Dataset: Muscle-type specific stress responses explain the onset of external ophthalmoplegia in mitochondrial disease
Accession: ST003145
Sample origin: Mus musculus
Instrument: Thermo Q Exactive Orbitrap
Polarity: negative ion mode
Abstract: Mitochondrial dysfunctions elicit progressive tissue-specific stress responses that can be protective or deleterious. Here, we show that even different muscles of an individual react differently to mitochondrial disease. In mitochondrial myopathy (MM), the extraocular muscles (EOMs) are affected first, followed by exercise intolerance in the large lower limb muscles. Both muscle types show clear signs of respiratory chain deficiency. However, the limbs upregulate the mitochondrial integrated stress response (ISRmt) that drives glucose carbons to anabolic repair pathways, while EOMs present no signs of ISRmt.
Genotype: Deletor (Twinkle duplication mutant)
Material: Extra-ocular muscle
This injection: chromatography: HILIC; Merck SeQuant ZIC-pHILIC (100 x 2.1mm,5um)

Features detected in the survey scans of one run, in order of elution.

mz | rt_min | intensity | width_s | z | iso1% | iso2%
96.970 | 3.79 | 1.3e5 | 13 | - | - | -
75.011 | 3.83 | 1.0e6 | 12 | - | - | -
224.866 | 3.83 | 2.4e5 | 27 | - | - | -
86.025 | 3.85 | 2.2e5 | 35 | - | - | -
265.148 | 3.85 | 2.0e5 | 43 | - | - | -
199.170 | 3.91 | 2.6e5 | 50 | - | - | -
178.018 | 3.91 | 2.4e5 | 8 | - | - | -
142.957 | 3.91 | 2.3e5 | 15 | - | - | -
239.060 | 3.91 | 2.2e5 | 19 | - | - | -
60.980 | 3.93 | 3.1e6 | 8 | - | - | -
312.299 | 3.93 | 1.7e5 | 21 | - | - | -
270.252 | 3.95 | 1.8e5 | 12 | - | - | -
143.071 | 3.97 | 2.4e6 | 3 | - | - | -
135.092 | 3.97 | 3.4e5 | 5 | - | - | -
154.087 | 3.97 | 2.9e5 | 20 | - | - | -
61.005 | 3.99 | 4.1e6 | 5 | - | - | -
128.084 | 3.99 | 3.1e6 | 5 | - | - | -
159.103 | 3.99 | 2.0e6 | 8 | - | - | -
237.124 | 3.99 | 1.8e6 | 7 | 1 | 12 | -
185.082 | 3.99 | 1.5e6 | 6 | - | - | -
143.090 | 3.99 | 1.4e6 | 6 | - | - | -
121.578 | 3.99 | 1.4e6 | 5 | - | - | -
151.040 | 3.99 | 1.3e6 | 6 | - | - | -
199.098 | 3.99 | 9.6e5 | 6 | - | - | -
190.055 | 3.99 | 9.5e5 | 5 | - | - | -
82.946 | 3.99 | 8.1e5 | 5 | - | - | -
157.087 | 3.99 | 6.0e5 | 5 | - | - | -
135.074 | 3.99 | 5.9e5 | 6 | - | - | -
245.150 | 3.99 | 5.7e5 | 6 | - | - | -
168.964 | 3.99 | 4.9e5 | 12 | - | - | -
131.071 | 3.99 | 4.7e5 | 7 | - | - | -
183.103 | 3.99 | 4.6e5 | 7 | - | - | -
217.108 | 3.99 | 4.6e5 | 6 | - | - | -
169.087 | 3.99 | 4.5e5 | 8 | - | - | -
301.202 | 3.99 | 4.5e5 | 5 | - | - | -
227.140 | 3.99 | 4.0e5 | 5 | - | - | -
114.937 | 3.99 | 3.9e5 | 8 | - | - | -
203.129 | 3.99 | 3.7e5 | 5 | - | - | -
167.071 | 3.99 | 3.6e5 | 6 | - | - | -
231.135 | 3.99 | 3.2e5 | 5 | - | - | -
241.073 | 3.99 | 2.4e5 | 13 | - | - | -
125.061 | 3.99 | 2.4e5 | 5 | - | - | -
241.144 | 3.99 | 2.1e5 | 5 | - | - | -
199.134 | 3.99 | 1.8e5 | 9 | - | - | -
92.022 | 3.99 | 1.8e5 | 7 | - | - | -
114.056 | 3.99 | 1.2e5 | 17 | - | - | -
126.936 | 4.01 | 3.8e6 | 5 | - | - | -
157.051 | 4.01 | 3.8e6 | 5 | - | - | -
178.051 | 4.01 | 3.2e6 | 5 | - | - | -
145.087 | 4.01 | 2.5e6 | 5 | - | - | -
186.114 | 4.01 | 2.4e6 | 5 | - | - | -
128.933 | 4.01 | 2.1e6 | 5 | - | - | -
133.087 | 4.01 | 1.9e6 | 5 | - | - | -
113.061 | 4.01 | 1.7e6 | 6 | - | - | -
127.077 | 4.01 | 1.5e6 | 6 | - | - | -
174.023 | 4.01 | 1.3e6 | 5 | - | - | -
87.045 | 4.01 | 1.3e6 | 7 | - | - | -
150.097 | 4.01 | 1.2e6 | 5 | - | - | -
201.113 | 4.01 | 1.2e6 | 5 | - | - | -
187.098 | 4.01 | 1.2e6 | 5 | - | - | -
142.082 | 4.01 | 1.1e6 | 5 | - | - | -
99.009 | 4.01 | 1.1e6 | 5 | - | - | -
257.176 | 4.01 | 9.2e5 | 5 | - | - | -
188.072 | 4.01 | 9.2e5 | 6 | - | - | -
215.092 | 4.01 | 8.4e5 | 5 | - | - | -
159.066 | 4.01 | 8.1e5 | 6 | - | - | -
287.186 | 4.01 | 7.9e5 | 5 | - | - | -
273.171 | 4.01 | 7.5e5 | 8 | - | - | -
201.077 | 4.01 | 7.0e5 | 5 | - | - | -
147.066 | 4.01 | 7.0e5 | 6 | - | - | -
203.092 | 4.01 | 6.8e5 | 6 | - | - | -
176.039 | 4.01 | 6.8e5 | 5 | - | - | -
144.067 | 4.01 | 6.2e5 | 5 | - | - | -
173.082 | 4.01 | 6.1e5 | 6 | - | - | -
134.047 | 4.01 | 5.9e5 | 5 | - | - | -
285.171 | 4.01 | 5.5e5 | 6 | - | - | -
133.051 | 4.01 | 5.3e5 | 6 | - | - | -
143.035 | 4.01 | 5.1e5 | 5 | - | - | -
208.074 | 4.01 | 4.9e5 | 5 | - | - | -
187.061 | 4.01 | 4.9e5 | 7 | - | - | -
213.077 | 4.01 | 4.8e5 | 6 | - | - | -
189.077 | 4.01 | 4.8e5 | 5 | - | - | -
233.103 | 4.01 | 4.8e5 | 5 | - | - | -
77.040 | 4.01 | 4.7e5 | 5 | - | - | -
131.035 | 4.01 | 4.5e5 | 5 | - | - | -
259.155 | 4.01 | 4.3e5 | 15 | - | - | -
263.105 | 4.01 | 4.2e5 | 5 | - | - | -
271.155 | 4.01 | 3.9e5 | 7 | - | - | -
333.156 | 4.01 | 3.8e5 | 5 | - | - | -
445.148 | 4.01 | 3.3e5 | 5 | - | - | -
199.061 | 4.01 | 3.1e5 | 5 | - | - | -
313.106 | 4.01 | 2.9e5 | 5 | - | - | -
231.087 | 4.01 | 2.6e5 | 5 | - | - | -
122.038 | 4.01 | 2.6e5 | 5 | - | - | -
71.014 | 4.01 | 2.4e5 | 14 | - | - | -
141.056 | 4.01 | 2.1e5 | 10 | - | - | -
175.098 | 4.01 | 2.1e5 | 6 | - | - | -
185.046 | 4.01 | 2.0e5 | 9 | - | - | -
163.061 | 4.01 | 1.1e5 | 6 | - | - | -
212.990 | 4.03 | 2.0e6 | 6 | - | - | -
125.036 | 4.03 | 1.0e6 | 6 | - | - | -
85.030 | 4.03 | 7.8e5 | 8 | - | - | -
73.030 | 4.03 | 6.8e5 | 9 | - | - | -
173.046 | 4.03 | 6.4e5 | 9 | - | - | -
75.045 | 4.03 | 3.5e5 | 6 | - | - | -
67.030 | 4.05 | 3.5e6 | 3 | 1 | 8 | -
175.072 | 4.05 | 1.3e6 | 9 | - | - | -
228.051 | 4.05 | 2.6e5 | 6 | - | - | -
138.056 | 4.05 | 1.7e5 | 6 | - | - | -
114.069 | 4.06 | 1.9e6 | 9 | - | - | -
60.998 | 4.06 | 1.1e6 | 6 | - | - | -
192.034 | 4.06 | 6.0e5 | 14 | - | - | -
137.036 | 4.06 | 5.2e5 | 7 | - | - | -
114.571 | 4.06 | 2.5e5 | 8 | - | - | -
133.992 | 4.06 | 2.3e5 | 6 | - | - | -
90.028 | 4.06 | 1.4e5 | 12 | - | - | -
61.005 | 4.08 | 4.7e6 | 7 | - | - | -
229.145 | 4.08 | 2.5e6 | 8 | 1 | 13 | -
60.988 | 4.08 | 1.2e6 | 13 | - | - | -
207.087 | 4.08 | 6.2e5 | 7 | - | - | -
58.030 | 4.08 | 3.9e5 | 10 | - | - | -
161.046 | 4.08 | 9.9e4 | 8 | - | - | -
136.082 | 4.10 | 4.8e5 | 14 | - | - | -
297.244 | 4.10 | 1.1e5 | 8 | - | - | -
60.998 | 4.12 | 1.1e6 | 13 | - | - | -
151.051 | 4.12 | 3.6e5 | 8 | - | - | -
86.025 | 4.12 | 2.0e5 | 42 | - | - | -
153.032 | 4.14 | 3.2e5 | 12 | - | - | -
113.036 | 4.14 | 2.2e5 | 10 | - | - | -
61.006 | 4.16 | 5.1e6 | 11 | - | - | -
197.058 | 4.18 | 2.7e6 | 9 | - | - | -
317.124 | 4.18 | 7.4e5 | 9 | - | - | -
158.058 | 4.18 | 5.2e5 | 10 | - | - | -
103.040 | 4.20 | 2.4e6 | 12 | - | - | -
115.040 | 4.22 | 3.8e6 | 12 | - | - | -
189.077 | 4.24 | 1.6e5 | 7 | - | - | -
90.028 | 4.24 | 1.5e5 | 8 | - | - | -
104.044 | 4.26 | 1.4e5 | 11 | - | - | -
353.146 | 4.28 | 8.2e5 | 12 | - | - | -
159.030 | 4.28 | 2.3e5 | 16 | - | - | -
217.119 | 4.28 | 1.5e5 | 14 | - | - | -
119.072 | 4.30 | 3.9e6 | 20 | 1 | 7 | -
87.009 | 4.30 | 1.1e6 | 8 | - | - | -
101.061 | 4.30 | 6.6e5 | 43 | - | - | -
60.021 | 4.30 | 2.5e5 | 49 | - | - | -
204.067 | 4.30 | 2.4e5 | 13 | - | - | -
249.090 | 4.30 | 2.3e5 | 12 | - | - | -
185.082 | 4.30 | 1.3e5 | 9 | - | - | -
212.002 | 4.32 | 9.7e5 | 12 | - | - | -
101.025 | 4.34 | 2.0e5 | 18 | - | - | -
203.129 | 4.36 | 2.1e5 | 7 | - | - | -
89.025 | 4.38 | 3.6e6 | 44 | - | - | -
87.009 | 4.38 | 3.3e6 | 5 | - | - | -
143.035 | 4.38 | 4.2e5 | 14 | - | - | -
169.098 | 4.38 | 2.0e5 | 14 | - | - | -
99.046 | 4.40 | 1.1e6 | 15 | - | - | -
187.061 | 4.42 | 3.9e5 | 12 | - | - | -
60.981 | 4.44 | 5.1e6 | 9 | - | - | -
57.975 | 4.44 | 6.4e5 | 12 | - | - | -
281.099 | 4.44 | 3.6e5 | 26 | - | - | -
133.051 | 4.45 | 2.4e5 | 19 | - | - | -
187.098 | 4.47 | 1.7e5 | 11 | - | - | -
437.214 | 4.51 | 5.9e5 | 19 | - | - | -
131.071 | 4.51 | 5.2e5 | 25 | - | - | -
71.014 | 4.51 | 1.7e5 | 21 | - | - | -
87.009 | 4.53 | 5.0e6 | 11 | - | - | -
61.006 | 4.53 | 2.1e6 | 5 | - | - | -
218.109 | 4.53 | 1.9e5 | 15 | - | - | -
111.009 | 4.53 | 1.7e5 | 14 | - | - | -
241.217 | 4.55 | 2.8e5 | 26 | - | - | -
309.113 | 4.55 | 2.5e5 | 18 | - | - | -
90.028 | 4.55 | 2.0e5 | 11 | - | - | -
132.013 | 4.55 | 1.7e5 | 13 | - | - | -
61.005 | 4.57 | 4.6e6 | 7 | - | - | -
145.051 | 4.57 | 7.3e5 | 36 | - | - | -
91.649 | 4.59 | 1.5e5 | 22 | - | - | -
117.056 | 4.61 | 1.2e5 | 8 | - | - | -
110.976 | 4.65 | 1.7e6 | 15 | - | - | -
134.047 | 4.65 | 5.2e5 | 4 | - | - | -
330.087 | 4.65 | 4.0e5 | 16 | - | - | -
173.046 | 4.65 | 2.6e5 | 18 | - | - | -
426.286 | 4.69 | 6.2e5 | 26 | - | - | -
102.056 | 4.69 | 2.5e5 | 67 | - | - | -
72.009 | 4.69 | 2.4e5 | 11 | - | - | -
129.092 | 4.69 | 2.2e5 | 16 | - | - | -
130.051 | 4.75 | 3.3e5 | 19 | - | - | -
159.066 | 4.77 | 3.1e5 | 26 | - | - | -
116.929 | 4.77 | 1.4e5 | 12 | - | - | -
111.020 | 4.81 | 3.6e6 | 7 | - | - | -
215.129 | 4.81 | 8.0e5 | 26 | - | - | -
88.041 | 4.81 | 4.5e5 | 44 | - | - | -
175.072 | 4.81 | 1.1e5 | 11 | - | - | -
107.061 | 4.83 | 3.6e5 | 25 | - | - | -
61.006 | 4.86 | 5.0e6 | 5 | - | - | -
103.040 | 4.86 | 3.2e6 | 14 | - | - | -
189.004 | 4.86 | 2.1e5 | 22 | - | - | -
72.009 | 4.86 | 1.9e5 | 9 | - | - | -
117.020 | 4.88 | 3.5e5 | 21 | - | - | -
223.119 | 4.90 | 3.8e5 | 12 | - | - | -
129.092 | 4.92 | 2.3e5 | 22 | - | - | -
117.056 | 4.92 | 1.6e5 | 6 | - | - | -
142.051 | 4.94 | 1.9e5 | 37 | - | - | -
166.018 | 4.96 | 2.0e6 | 19 | - | - | -
417.117 | 4.96 | 5.1e5 | 20 | - | - | -
163.061 | 4.96 | 3.6e5 | 28 | - | - | -
62.013 | 5.04 | 2.5e5 | 20 | - | - | -
130.051 | 5.04 | 2.1e5 | 8 | - | - | -
329.086 | 5.08 | 2.6e5 | 20 | - | - | -
91.649 | 5.08 | 1.4e5 | 20 | - | - | -
533.186 | 5.12 | 1.5e6 | 15 | 1 | 30 | -
135.044 | 5.12 | 7.8e5 | 19 | - | - | -
94.991 | 5.12 | 4.1e5 | 23 | - | - | -
134.088 | 5.14 | 2.1e5 | 19 | - | - | -
201.058 | 5.16 | 1.8e5 | 10 | - | - | -
86.025 | 5.16 | 1.7e5 | 6 | - | - | -
239.044 | 5.17 | 7.4e5 | 23 | - | - | -
134.042 | 5.17 | 3.2e5 | 13 | - | - | -
60.998 | 5.19 | 1.0e6 | 9 | - | - | -
192.023 | 5.19 | 2.0e5 | 15 | - | - | -
61.006 | 5.21 | 5.0e6 | 8 | - | - | -
196.029 | 5.21 | 7.2e5 | 19 | - | - | -
315.085 | 5.21 | 4.7e5 | 17 | - | - | -
79.958 | 5.25 | 2.5e5 | 67 | - | - | -
91.649 | 5.25 | 1.1e5 | 11 | - | - | -
181.051 | 5.31 | 8.0e5 | 26 | - | - | -
91.040 | 5.31 | 3.0e5 | 18 | - | - | -
103.077 | 5.31 | 2.1e5 | 9 | - | - | -
119.072 | 5.31 | 1.8e5 | 8 | - | - | -
178.018 | 5.33 | 7.5e5 | 12 | - | - | -
160.062 | 5.33 | 3.5e5 | 30 | - | - | -
79.958 | 5.37 | 1.8e5 | 6 | - | - | -
89.022 | 5.41 | 2.9e6 | 8 | - | - | -
89.047 | 5.43 | 2.2e6 | 7 | - | - | -
86.025 | 5.43 | 1.9e5 | 13 | - | - | -
89.002 | 5.45 | 3.1e6 | 9 | - | - | -
89.037 | 5.47 | 4.8e5 | 7 | - | - | -
89.048 | 5.51 | 3.0e6 | 14 | - | - | -
96.970 | 5.51 | 2.2e5 | 13 | - | - | -
71.014 | 5.53 | 7.9e5 | 22 | - | - | -
60.998 | 5.55 | 1.4e6 | 15 | - | - | -
224.866 | 5.55 | 3.0e5 | 48 | - | - | -
60.021 | 5.58 | 1.7e5 | 11 | - | - | -
60.981 | 5.60 | 3.7e6 | 6 | - | - | -
87.009 | 5.60 | 1.3e6 | 21 | - | - | -
89.034 | 5.60 | 9.7e5 | 8 | - | - | -
186.046 | 5.62 | 2.4e6 | 22 | - | - | -
60.998 | 5.64 | 1.2e6 | 8 | - | - | -
101.025 | 5.64 | 6.0e5 | 19 | - | - | -
60.942 | 5.64 | 4.0e5 | 47 | - | - | -
221.012 | 5.64 | 2.3e5 | 9 | - | - | -
89.022 | 5.68 | 5.0e6 | 18 | - | - | -
112.052 | 5.68 | 1.8e6 | 20 | - | - | -
179.056 | 5.68 | 6.8e5 | 16 | - | - | -
145.051 | 5.68 | 3.4e5 | 15 | - | - | -
89.033 | 5.70 | 1.0e6 | 6 | - | - | -
188.046 | 5.70 | 8.4e5 | 23 | - | - | -
253.129 | 5.70 | 3.4e5 | 20 | - | - | -
199.038 | 5.72 | 3.5e5 | 18 | - | - | -
59.985 | 5.72 | 2.7e5 | 49 | - | - | -
96.970 | 5.72 | 2.6e5 | 26 | - | - | -
89.029 | 5.74 | 1.9e6 | 9 | - | - | -
117.056 | 5.74 | 3.8e5 | 8 | - | - | -
89.003 | 5.76 | 3.6e6 | 6 | - | - | -
59.014 | 5.76 | 1.6e6 | 12 | - | - | -
243.124 | 5.76 | 2.4e5 | 9 | - | - | -
61.006 | 5.78 | 4.9e6 | 5 | - | - | -
213.078 | 5.78 | 2.0e5 | 9 | - | - | -
62.997 | 5.80 | 5.1e6 | 29 | - | - | -
86.025 | 5.80 | 2.1e5 | 16 | - | - | -
60.021 | 5.80 | 1.9e5 | 8 | - | - | -
75.009 | 5.86 | 2.6e5 | 32 | - | - | -
116.072 | 5.88 | 1.8e5 | 9 | - | - | -
60.980 | 5.90 | 4.9e6 | 7 | - | - | -
289.141 | 5.90 | 3.6e5 | 19 | - | - | -
236.005 | 5.90 | 3.0e5 | 32 | - | - | -
311.296 | 5.90 | 1.4e5 | 9 | - | - | -
94.981 | 5.93 | 9.4e5 | 21 | - | - | -
339.051 | 5.93 | 8.5e5 | 13 | - | - | -
328.046 | 5.93 | 5.2e5 | 14 | - | - | -
91.040 | 5.95 | 2.6e6 | 5 | - | - | -
63.992 | 5.95 | 2.3e5 | 15 | - | - | -
91.029 | 5.97 | 5.5e5 | 8 | - | - | -
306.058 | 5.99 | 4.1e6 | 16 | 1 | 12 | -
165.077 | 6.01 | 3.6e5 | 16 | - | - | -
91.649 | 6.01 | 1.4e5 | 20 | - | - | -
111.020 | 6.03 | 4.9e6 | 11 | - | - | -
119.035 | 6.03 | 9.4e5 | 16 | - | - | -
342.122 | 6.03 | 3.1e5 | 11 | - | - | -
225.098 | 6.03 | 2.6e5 | 15 | - | - | -
413.087 | 6.03 | 2.3e5 | 11 | - | - | -
243.062 | 6.05 | 3.5e6 | 20 | 1 | 11 | -
87.045 | 6.05 | 2.8e6 | 8 | - | - | -
60.988 | 6.05 | 1.4e6 | 14 | - | - | -
435.090 | 6.05 | 7.6e5 | 29 | - | - | -
198.062 | 6.05 | 3.9e5 | 16 | - | - | -
129.019 | 6.07 | 2.6e6 | 28 | - | - | -
487.132 | 6.07 | 5.0e5 | 11 | - | - | -
396.072 | 6.07 | 3.4e5 | 14 | - | - | -
195.088 | 6.07 | 2.4e5 | 9 | - | - | -
213.079 | 6.07 | 1.5e5 | 8 | - | - | -
169.018 | 6.09 | 1.6e6 | 14 | - | - | -
85.030 | 6.09 | 1.0e6 | 26 | - | - | -
89.003 | 6.09 | 3.1e5 | 22 | - | - | -
59.014 | 6.11 | 4.5e6 | 14 | - | - | -
196.083 | 6.11 | 8.6e5 | 16 | - | - | -
116.036 | 6.11 | 7.4e5 | 15 | - | - | -
192.023 | 6.11 | 4.9e5 | 39 | - | - | -
135.024 | 6.11 | 3.7e5 | 11 | - | - | -
135.074 | 6.11 | 2.2e5 | 12 | - | - | -
135.072 | 6.13 | 3.7e5 | 13 | - | - | -
69.035 | 6.13 | 3.3e5 | 11 | - | - | -
279.039 | 6.13 | 2.6e5 | 13 | - | - | -
265.148 | 6.13 | 2.1e5 | 6 | - | - | -
152.002 | 6.15 | 2.4e6 | 13 | - | - | -
60.999 | 6.15 | 1.2e6 | 6 | - | - | -
60.981 | 6.15 | 7.7e5 | 12 | - | - | -
179.056 | 6.15 | 6.5e5 | 18 | - | - | -
72.993 | 6.15 | 6.0e5 | 15 | - | - | -
122.976 | 6.15 | 3.3e5 | 27 | - | - | -
271.140 | 6.15 | 3.3e5 | 9 | - | - | -
55.019 | 6.15 | 2.0e5 | 11 | - | - | -
71.014 | 6.17 | 1.2e6 | 20 | - | - | -
126.905 | 6.17 | 8.1e5 | 13 | - | - | -
135.061 | 6.17 | 5.0e5 | 14 | - | - | -
171.043 | 6.17 | 2.5e5 | 8 | - | - | -
112.024 | 6.17 | 2.2e5 | 23 | - | - | -
129.019 | 6.19 | 2.9e6 | 7 | 1 | 7 | -
58.006 | 6.19 | 3.8e5 | 19 | - | - | -
135.109 | 6.19 | 3.2e5 | 14 | - | - | -
89.047 | 6.19 | 2.5e5 | 12 | - | - | -
163.061 | 6.19 | 2.0e5 | 15 | - | - | -
61.005 | 6.25 | 2.9e6 | 8 | - | - | -
117.020 | 6.25 | 1.6e5 | 8 | - | - | -
60.980 | 6.27 | 2.4e6 | 6 | - | - | -
264.109 | 6.27 | 2.8e5 | 12 | - | - | -
100.053 | 6.27 | 2.2e5 | 18 | - | - | -
74.025 | 6.27 | 1.7e5 | 6 | - | - | -
379.101 | 6.29 | 3.9e5 | 7 | - | - | -
285.271 | 6.29 | 1.9e5 | 8 | - | - | -
72.009 | 6.29 | 1.3e5 | 14 | - | - | -
372.105 | 6.31 | 6.3e5 | 21 | - | - | -
241.217 | 6.36 | 1.7e5 | 16 | - | - | -
79.958 | 6.38 | 2.4e5 | 56 | - | - | -
143.902 | 6.42 | 3.4e5 | 19 | - | - | -
102.056 | 6.44 | 2.1e5 | 57 | - | - | -
61.006 | 6.46 | 3.3e6 | 5 | - | - | -
60.998 | 6.46 | 1.1e6 | 13 | - | - | -
264.074 | 6.46 | 3.2e5 | 16 | - | - | -
156.013 | 6.46 | 2.5e5 | 30 | - | - | -
199.170 | 6.46 | 2.1e5 | 69 | - | - | -
117.020 | 6.46 | 2.0e5 | 9 | - | - | -
171.139 | 6.48 | 1.6e5 | 12 | - | - | -
335.079 | 6.50 | 2.4e5 | 36 | - | - | -
60.942 | 6.52 | 4.2e5 | 43 | - | - | -
136.028 | 6.52 | 2.8e5 | 19 | - | - | -
379.057 | 6.52 | 2.5e5 | 14 | - | - | -
129.092 | 6.54 | 2.0e5 | 6 | - | - | -
73.030 | 6.56 | 1.5e5 | 9 | - | - | -
217.083 | 6.58 | 2.0e5 | 18 | - | - | -
201.113 | 6.60 | 6.9e5 | 29 | - | - | -
147.030 | 6.60 | 2.9e5 | 55 | - | - | -
61.006 | 6.62 | 4.6e6 | 4 | - | - | -
193.072 | 6.64 | 7.0e5 | 19 | - | - | -
155.010 | 6.64 | 2.7e5 | 28 | - | - | -
117.020 | 6.64 | 1.8e5 | 7 | - | - | -
189.088 | 6.68 | 2.1e5 | 36 | - | - | -
235.082 | 6.70 | 8.7e5 | 21 | - | - | -
379.056 | 6.70 | 1.7e5 | 9 | - | - | -
61.006 | 6.71 | 3.6e6 | 6 | - | - | -
129.019 | 6.71 | 2.9e6 | 9 | - | - | -
60.989 | 6.71 | 8.2e5 | 22 | - | - | -
226.083 | 6.71 | 1.4e5 | 14 | - | - | -
383.047 | 6.73 | 1.8e5 | 7 | - | - | -
239.140 | 6.73 | 1.4e5 | 9 | - | - | -
59.025 | 6.75 | 2.4e6 | 14 | - | - | -
60.998 | 6.75 | 1.6e6 | 27 | - | - | -
86.025 | 6.75 | 1.8e5 | 80 | - | - | -
129.092 | 6.75 | 1.7e5 | 11 | - | - | -
103.015 | 6.77 | 1.7e6 | 21 | - | - | -
357.089 | 6.77 | 2.6e5 | 40 | - | - | -
75.009 | 6.79 | 1.6e5 | 6 | - | - | -
213.078 | 6.81 | 2.0e5 | 67 | - | - | -
89.024 | 6.85 | 2.6e5 | 12 | - | - | -
96.970 | 6.85 | 2.1e5 | 54 | - | - | -
182.049 | 6.85 | 2.0e5 | 16 | - | - | -
134.047 | 6.85 | 1.9e5 | 7 | - | - | -
60.980 | 6.89 | 4.5e6 | 13 | - | - | -
129.019 | 6.89 | 2.9e6 | 11 | 1 | 9 | -
61.006 | 6.91 | 3.1e6 | 5 | - | - | -
73.030 | 6.91 | 1.4e5 | 13 | - | - | -
224.866 | 6.93 | 2.0e5 | 11 | - | - | -
59.997 | 6.93 | 1.5e5 | 11 | - | - | -
241.217 | 6.97 | 1.5e5 | 14 | - | - | -
111.009 | 6.97 | 9.9e4 | 12 | - | - | -
383.047 | 6.99 | 2.7e5 | 16 | - | - | -
143.046 | 7.01 | 2.6e5 | 23 | - | - | -
369.061 | 7.01 | 1.7e5 | 10 | - | - | -
187.072 | 7.01 | 1.6e5 | 16 | - | - | -
144.030 | 7.01 | 1.5e5 | 9 | - | - | -
125.991 | 7.03 | 1.6e5 | 8 | - | - | -
